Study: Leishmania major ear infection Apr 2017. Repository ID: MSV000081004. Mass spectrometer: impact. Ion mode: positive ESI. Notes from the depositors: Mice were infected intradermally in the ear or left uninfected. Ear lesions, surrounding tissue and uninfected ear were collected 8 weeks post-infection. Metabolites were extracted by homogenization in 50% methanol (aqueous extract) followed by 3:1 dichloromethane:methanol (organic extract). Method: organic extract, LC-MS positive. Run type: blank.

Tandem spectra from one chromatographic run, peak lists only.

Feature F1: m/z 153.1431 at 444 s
82.0713 7
124.0881 12
125.1108 13
126.1303 6
127.0705 7
153.1430 100

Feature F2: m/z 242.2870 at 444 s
85.1041 10
106.9550 14
113.0258 19
129.0513 15
129.0737 5
131.0309 8
134.0762 6
136.1097 13
145.0459 6
186.0746 14
207.1333 5
217.1104 11
225.1474 6
242.2867 100

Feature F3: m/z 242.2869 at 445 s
95.0133 8
113.0218 14
123.0602 7
127.0357 8
146.0459 9
171.0805 8
183.1775 8
184.1013 10
186.0505 11
199.2232 8
213.1027 13
215.1115 12
242.2887 100

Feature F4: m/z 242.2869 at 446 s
85.1081 6
86.1111 10
111.0269 6
113.0279 7
129.0542 22
185.1000 8
226.9723 10
242.2878 100

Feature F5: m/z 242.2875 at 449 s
79.0280 8
97.0900 7
105.0797 9
107.0663 8
111.0409 5
121.0258 7
129.0393 8
131.0333 21
225.1464 6
242.2869 100

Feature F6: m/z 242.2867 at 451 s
113.0240 14
133.0270 5
145.0450 5
147.0490 7
165.0184 6
242.2889 100

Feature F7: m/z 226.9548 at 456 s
74.9429 9
90.9833 100
94.9663 12
112.9522 9
116.9758 5
118.9735 12
119.9813 13
126.0309 6
148.0879 13
159.0956 14
186.1098 9

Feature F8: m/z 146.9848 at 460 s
100.1162 7
105.9578 7
117.0434 10
120.0827 10
123.9701 100
133.9670 52
145.0876 7

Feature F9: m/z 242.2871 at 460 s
111.0446 12
113.0251 17
127.0334 6
134.0835 9
160.0902 8
174.0628 6
201.1286 7
242.2862 100

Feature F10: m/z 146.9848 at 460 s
103.9639 6
105.9645 11
121.9504 7
122.9774 13
123.9678 100
124.9745 7
133.9657 19

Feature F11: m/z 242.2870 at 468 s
127.0336 4
129.0517 39
135.9959 7
160.0881 7
210.0932 10
227.1524 7
229.1538 6
239.8966 10
242.2870 100

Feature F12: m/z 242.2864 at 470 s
85.1097 12
113.0198 6
129.0490 8
145.0558 11
147.0458 4
160.0911 4
225.1428 6
242.2859 100

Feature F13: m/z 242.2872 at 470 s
85.1070 10
86.1010 4
90.9777 8
91.0215 3
105.0754 8
113.0238 43
123.0618 5
127.0251 7
129.0501 16
148.0510 4
185.0935 6
200.0639 3
207.1422 6
224.1691 6
225.0826 9
242.2868 100

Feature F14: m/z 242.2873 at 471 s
83.0672 6
95.0933 6
105.0383 5
111.0407 16
115.0152 5
119.0294 12
147.0348 7
154.0390 7
228.1478 11
242.2871 100

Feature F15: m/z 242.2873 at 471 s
77.0147 10
85.1046 7
86.0663 9
96.0758 9
109.0785 8
111.0433 14
129.0495 4
129.0704 4
143.0776 7
242.2852 100

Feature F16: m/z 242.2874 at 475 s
95.0920 7
112.9769 4
113.0237 4
129.0533 18
133.9790 5
147.0471 4
185.0295 5
242.2871 100

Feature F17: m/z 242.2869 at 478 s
84.0382 4
113.0191 4
129.0538 10
130.0540 5
242.2872 100

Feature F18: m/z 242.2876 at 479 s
85.1065 5
95.0569 4
129.0522 16
132.0488 5
133.0262 6
134.0759 5
135.0599 3
145.0484 8
159.0908 6
160.0946 3
223.0258 4
242.2891 100

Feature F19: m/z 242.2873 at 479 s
83.0822 8
85.1076 26
92.9499 12
95.0114 8
113.0224 7
115.0201 9
116.9609 9
129.0490 13
132.0750 8
161.8428 11
162.0679 6
162.1727 4
171.0840 5
200.0846 8
205.1280 10
227.1417 7
242.2881 100

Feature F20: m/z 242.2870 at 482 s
80.0584 11
82.0607 6
113.0230 9
115.0171 12
129.0529 13
158.0990 8
201.1192 6
242.2855 100

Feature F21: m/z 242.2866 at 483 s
85.1080 6
100.1184 5
129.0436 6
133.0027 5
147.0446 10
175.0444 9
175.0620 6
188.1113 4
225.1455 5
242.2886 100

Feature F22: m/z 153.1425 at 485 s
109.0565 7
111.0975 10
153.1435 100

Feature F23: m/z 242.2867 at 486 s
85.1070 8
113.0257 9
129.0522 18
134.0338 4
163.0789 5
180.1521 10
242.2878 100

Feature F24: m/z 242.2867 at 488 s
79.0653 18
114.0251 5
121.0276 8
145.0437 12
146.0751 13
188.1200 6
200.1034 7
242.2875 100

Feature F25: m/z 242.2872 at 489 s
85.1062 8
129.0542 12
145.0482 12
149.1229 7
172.1135 5
215.1153 12
225.1131 8
242.2865 100

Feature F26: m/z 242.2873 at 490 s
95.0160 8
113.0187 7
119.0654 3
145.0518 16
160.0972 6
207.1357 5
242.2880 100

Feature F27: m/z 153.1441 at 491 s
85.0872 13
96.0903 16
98.1020 7
109.0801 5
125.1097 6
153.1433 100

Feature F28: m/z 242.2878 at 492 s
85.1017 5
113.0227 15
129.0548 24
130.0569 6
145.0851 4
154.0679 4
160.0821 6
172.1034 6
184.1059 5
227.0704 7
242.2853 100

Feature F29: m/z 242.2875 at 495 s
106.0601 10
111.0437 11
118.0373 12
129.0527 26
131.0372 17
143.0836 16
156.0616 13
180.0903 9
185.0947 4
225.1169 8
242.2874 100

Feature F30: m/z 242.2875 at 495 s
85.1076 9
95.0195 5
100.9475 9
111.0431 10
113.0235 9
133.0289 6
160.0875 5
222.9074 6
242.2867 100
